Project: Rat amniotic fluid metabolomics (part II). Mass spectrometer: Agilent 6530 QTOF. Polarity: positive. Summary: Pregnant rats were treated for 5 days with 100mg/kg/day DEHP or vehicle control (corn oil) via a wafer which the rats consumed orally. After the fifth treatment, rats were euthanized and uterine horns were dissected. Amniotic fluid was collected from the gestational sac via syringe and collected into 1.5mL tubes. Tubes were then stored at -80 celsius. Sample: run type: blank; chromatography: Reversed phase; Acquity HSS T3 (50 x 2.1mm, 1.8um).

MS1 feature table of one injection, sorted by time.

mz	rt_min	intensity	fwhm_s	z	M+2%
833.983	26.46	3.8e3	5	-	-
435.305	26.47	1.7e4	8	2	-
897.634	26.47	1.4e4	8	1	21
468.295	26.47	5.9e3	9	2	-
841.637	26.47	5.1e3	7	2	-
851.642	26.48	3.9e3	8	1	-
866.644	26.48	6.9e3	8	2	-
861.627	26.48	3.3e3	7	2	-
887.611	26.49	4.3e3	10	1	-
468.793	26.49	3.5e3	8	-	-
908.605	26.50	5.4e3	9	1	49
893.620	26.51	4.6e3	10	1	80
888.629	26.52	4.0e3	4	-	-
870.632	26.53	1.1e4	6	1	-
780.553	26.53	3.6e3	22	1	-
188.979	26.53	3.4e3	9	-	-
668.591	26.54	2.4e4	5	1	11
723.577	26.55	7.4e3	7	2	-
612.557	26.57	2.0e4	6	1	-
679.483	26.57	1.1e4	6	1	20
626.572	26.57	8.5e3	7	1	-
633.487	26.57	6.0e3	8	1	22
313.274	26.57	4.8e3	5	1	-
339.290	26.57	4.3e3	6	1	-
614.522	26.58	4.5e3	6	-	-
651.449	26.58	4.3e3	6	1	49
690.455	26.58	3.8e3	6	-	-
615.002	26.58	3.6e3	5	2	-
317.242	26.58	2.1e4	6	2	-
640.587	26.59	1.5e4	7	1	17
675.471	26.59	3.9e3	6	1	-
655.526	26.62	3.7e3	7	1	-
903.731	26.63	4.9e3	4	1	75
667.527	26.63	1.5e4	10	-	-
144.978	26.63	3.9e3	5	-	-
127.981	26.64	4.9e3	10	-	-
127.957	26.65	6.6e3	11	-	-
721.573	26.65	6.4e3	6	1	-
824.656	26.67	1.3e4	12	1	-
896.639	26.67	6.6e3	11	-	-
431.804	26.67	6.1e3	7	2	-
816.662	26.68	5.2e3	12	-	-
838.642	26.69	1.3e4	6	1	-
427.812	26.69	3.4e3	10	2	-
897.638	26.72	9.8e3	10	1	-
908.603	26.72	4.9e3	5	1	44
895.622	26.72	4.0e3	6	-	-
832.649	26.73	1.2e4	6	2	-
436.304	26.73	5.9e3	9	2	-
866.644	26.73	3.8e3	6	2	-
435.305	26.73	1.1e4	8	2	-
887.610	26.73	4.0e3	9	1	62
893.622	26.74	5.9e3	9	1	-
903.654	26.75	6.4e3	3	1	-
839.648	26.75	4.2e3	3	-	-
823.660	26.76	1.3e4	8	-	-
420.318	26.77	5.2e3	7	2	-
953.741	26.79	3.6e3	25	1	-
872.650	26.80	2.5e4	8	1	-
552.433	26.80	3.8e3	27	1	18
745.574	26.81	4.0e3	12	1	22
743.560	26.81	3.4e3	7	-	-
656.596	26.83	3.6e3	6	-	-
444.811	26.83	6.1e3	10	2	-
188.977	26.83	3.7e3	38	-	-
652.590	26.85	8.0e3	7	1	-
638.573	26.86	1.8e4	7	1	-
705.498	26.86	7.4e3	8	1	17
339.291	26.86	6.0e3	7	1	-
659.503	26.86	5.9e3	11	-	-
763.177	26.86	4.3e3	7	-	-
764.179	26.86	3.4e3	7	1	46
677.468	26.86	3.4e3	7	-	-
330.251	26.87	1.9e4	8	2	-
652.586	26.87	8.3e3	10	-	-
640.550	26.87	3.4e3	4	-	-
603.536	26.88	2.4e4	6	1	13
701.505	26.88	3.8e3	8	1	-
666.604	26.88	1.8e4	9	-	-
721.577	26.88	3.7e3	10	1	-
743.574	26.88	3.5e3	6	-	-
827.698	26.89	1.6e4	6	1	18
693.544	26.89	1.4e4	9	1	-
667.543	26.90	2.1e4	5	1	14
849.676	26.90	7.8e3	12	-	-
433.325	26.92	6.3e3	8	2	-
185.110	26.95	4.1e3	26	-	-
826.666	26.96	3.8e3	13	-	-
848.650	26.97	5.2e3	9	-	-
214.919	26.97	4.5e3	10	-	-
605.516	26.98	4.9e3	6	1	-
147.953	26.98	3.4e3	11	-	-
836.660	26.99	3.6e3	9	-	-
420.319	27.00	1.8e4	11	2	-
922.666	27.00	3.8e3	8	1	36
801.683	27.01	2.4e4	9	1	15
837.677	27.01	6.5e3	7	1	27
715.547	27.03	4.9e3	8	1	41
725.549	27.04	5.1e3	23	1	-
127.982	27.04	5.0e3	11	-	-
427.326	27.04	3.9e3	11	2	-
656.593	27.05	1.5e4	8	1	17
656.597	27.06	1.6e4	8	1	15
167.067	27.07	4.3e3	4	-	-
631.527	27.08	1.1e4	8	1	-
696.578	27.14	3.4e3	57	-	-
695.573	27.17	6.8e3	44	-	-
834.678	27.19	9.0e3	7	1	28
751.567	27.19	6.6e3	35	-	-
876.683	27.23	1.1e4	9	1	-
127.979	27.23	5.1e3	6	-	-
167.063	27.23	4.9e3	11	-	-
898.668	27.23	1.1e4	9	1	27
457.818	27.23	9.1e3	10	2	-
458.319	27.23	5.3e3	9	2	-
127.956	27.27	7.4e3	6	-	-
657.510	27.27	3.8e3	8	1	-
631.527	27.28	2.5e4	7	1	14
127.965	27.31	7.0e3	5	-	-
188.976	27.31	3.6e3	27	-	-
185.990	27.32	3.9e3	50	-	-
644.593	27.34	1.6e4	7	1	13
156.986	27.35	3.3e3	48	-	-
167.067	27.36	4.9e3	6	-	-
573.429	27.38	1.0e4	8	1	-
671.568	27.38	9.3e3	12	1	-
752.570	27.43	3.5e3	33	-	-
144.978	27.48	4.0e3	70	-	-
633.508	27.49	1.0e4	10	1	13
648.631	27.53	3.5e3	8	1	19
648.626	27.54	3.3e3	7	1	21
127.966	27.56	7.4e3	8	-	-
167.063	27.58	5.2e3	12	-	-
185.112	27.59	4.1e3	26	-	-
727.565	27.61	1.8e4	10	1	17
127.957	27.62	7.6e3	15	-	-
657.544	27.62	5.0e3	10	1	-
811.642	27.63	3.4e3	14	-	-
697.588	27.64	5.0e3	42	-	-
683.523	27.64	5.0e3	8	1	22
188.977	27.64	3.5e3	17	-	-
182.972	27.64	3.4e3	13	-	-
671.595	27.67	4.2e3	7	-	-
141.962	27.68	7.5e3	186	-	-
743.559	27.68	6.5e3	21	1	-
127.980	27.72	4.9e3	4	-	-
957.721	27.74	4.1e3	38	1	-
182.975	27.74	3.5e3	5	-	-
469.304	27.77	3.4e3	11	2	-
815.700	27.78	2.3e4	10	1	17
427.327	27.78	2.1e4	11	2	-
167.063	27.83	4.7e3	4	-	-
185.110	27.84	3.7e3	5	-	-
648.630	27.87	5.1e3	8	1	-
658.608	27.89	3.3e3	9	-	-
144.981	27.92	3.8e3	4	-	-
901.723	27.96	8.7e3	61	-	-
127.980	27.96	5.7e3	23	-	-
127.956	27.98	7.5e3	23	-	-
185.990	27.98	3.8e3	37	-	-
628.601	28.03	1.0e4	7	1	15
144.978	28.06	3.5e3	12	-	-
838.663	28.08	4.6e3	17	1	-
684.626	28.08	6.9e3	8	1	18
167.067	28.13	4.8e3	4	-	-
717.564	28.13	4.0e3	8	-	-
605.550	28.14	4.0e3	8	-	-
331.258	28.15	7.9e3	9	2	-
668.619	28.15	4.0e3	8	1	-
167.064	28.17	5.3e3	12	-	-
144.978	28.18	3.3e3	6	-	-
902.724	28.19	5.8e3	69	1	-
658.612	28.20	9.6e3	9	-	-
659.603	28.20	5.4e3	7	-	-
144.980	28.22	3.9e3	19	-	-
852.691	28.26	5.4e3	15	1	22
874.668	28.27	3.6e3	11	1	-
188.976	28.27	3.6e3	75	-	-
127.980	28.28	5.2e3	6	-	-
445.819	28.28	4.6e3	10	2	-
654.616	28.30	7.6e3	8	1	13
127.956	28.33	7.0e3	6	-	-
434.333	28.36	3.4e3	11	2	-
185.114	28.39	3.6e3	4	-	-
127.965	28.40	6.4e3	5	-	-
735.587	28.44	3.4e3	14	1	33
900.684	28.46	9.5e3	11	-	-
878.703	28.47	1.2e4	14	-	-
879.734	28.47	1.2e4	57	1	-
458.827	28.47	1.1e4	13	2	-
659.524	28.48	5.6e3	11	1	16
671.561	28.50	1.6e4	10	1	-
743.561	28.50	6.1e3	10	-	-
933.716	28.51	4.5e3	30	-	-
185.111	28.52	3.7e3	11	-	-
144.981	28.53	3.5e3	6	-	-
673.578	28.55	8.2e3	12	1	14
182.973	28.58	3.3e3	34	-	-
685.539	28.62	4.7e3	8	1	-
185.990	28.63	3.5e3	71	-	-
